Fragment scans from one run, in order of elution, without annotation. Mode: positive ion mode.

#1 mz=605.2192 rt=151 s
Mass	Relative
605.216	100.0
265.144	19.4
323.145	11.6
249.111	11.4
250.119	10.3
451.144	10.3
213.119	10.1
279.130	9.8
167.106	9.0
379.095	9.0
540.151	9.0
284.114	8.8
151.037	8.5
338.144	8.5

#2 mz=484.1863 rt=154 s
Mass	Relative
484.190	100.0
267.156	26.4
297.108	24.6
283.150	17.7
137.060	17.4
373.274	16.3
151.114	13.4
163.071	13.0
217.082	13.0
271.056	12.7
98.972	11.6
251.109	11.6
255.117	11.6
317.103	11.6

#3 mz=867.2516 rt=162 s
Mass	Relative
285.020	100.0
156.010	77.0
249.112	36.1
287.017	28.4
286.024	9.1
157.013	8.9
108.046	8.2
605.219	6.8
288.019	5.6
267.121	4.5
606.215	4.3
287.074	3.5
158.008	3.2
85.033	3.1

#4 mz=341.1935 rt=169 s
Mass	Relative
181.049	100.0
341.195	33.1
182.057	17.1
237.090	14.1
142.025	13.7
225.108	12.1
227.125	10.6
125.059	10.4
215.088	10.4
140.989	9.6
133.099	8.3
177.127	8.3
339.183	8.1
99.045	7.7

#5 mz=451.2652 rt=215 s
Mass	Relative
451.265	100.0
449.249	28.2
435.266	15.1
431.218	14.9
137.096	12.9
433.259	11.4
251.133	9.9
393.228	8.8
436.257	8.6
167.071	8.4
163.112	8.2
149.059	7.8
207.099	7.3
241.205	7.1

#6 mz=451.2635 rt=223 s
Mass	Relative
451.264	100.0
449.254	31.8
433.257	28.2
335.182	19.4
449.214	14.7
351.186	13.5
307.185	12.9
175.077	12.4
335.143	11.7
207.097	11.3
166.060	10.2
393.229	10.2
233.118	9.3
435.268	9.3

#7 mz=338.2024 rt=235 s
Mass	Relative
338.205	100.0
217.073	53.3
279.135	41.3
84.049	40.2
128.049	40.2
155.050	37.0
169.089	35.9
291.144	35.9
219.096	34.8
220.082	34.8
236.873	34.8
51.010	32.6
155.087	32.6
162.134	32.6

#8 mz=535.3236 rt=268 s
Mass	Relative
535.322	100.0
533.311	43.8
477.285	19.8
252.123	15.3
335.180	14.8
249.147	14.5
167.070	13.1
349.205	12.8
532.281	12.8
151.111	12.6
215.106	12.1
93.069	11.6
137.061	10.9
419.230	10.9

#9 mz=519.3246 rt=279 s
Mass	Relative
519.327	100.0
99.045	14.4
517.306	14.4
501.310	14.1
143.104	13.9
331.215	13.1
503.334	13.1
217.143	12.3
231.122	12.3
189.115	11.1
245.137	11.1
228.095	10.8
319.151	10.8
403.241	10.3

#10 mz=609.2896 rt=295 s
Mass	Relative
609.290	100.0
421.182	22.0
197.078	17.3
208.139	16.7
321.198	16.2
315.159	15.7
217.138	15.4
607.330	15.2
211.095	13.4
225.112	13.1
606.395	13.1
163.125	12.8
235.131	11.8
291.151	11.8

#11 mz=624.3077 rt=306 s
Mass	Relative
622.029	100.0
540.007	22.4
624.302	8.4
477.985	6.1
475.995	6.0
393.971	5.9
541.009	5.7
209.077	5.0
455.985	3.7
227.126	3.6
413.974	3.6
437.208	3.5
558.021	3.3
435.204	3.1

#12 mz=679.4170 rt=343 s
Mass	Relative
679.417	100.0
677.354	26.1
677.393	15.6
491.314	12.2
145.103	11.7
241.138	9.8
369.168	9.8
477.288	9.8
249.109	9.6
167.099	8.9
463.253	8.9
139.071	8.0
199.118	8.0
307.156	8.0

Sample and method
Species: Homo sapiens
MS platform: maXis
Preparation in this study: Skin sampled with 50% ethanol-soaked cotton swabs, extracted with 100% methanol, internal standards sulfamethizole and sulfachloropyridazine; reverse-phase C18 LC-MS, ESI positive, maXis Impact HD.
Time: clinic visit
Material: face skin swab
Treatment: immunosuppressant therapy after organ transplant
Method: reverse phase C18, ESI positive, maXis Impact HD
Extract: methanol 100%
Side: Left
Clinical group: transplant recipients, chronic illness
Dataset: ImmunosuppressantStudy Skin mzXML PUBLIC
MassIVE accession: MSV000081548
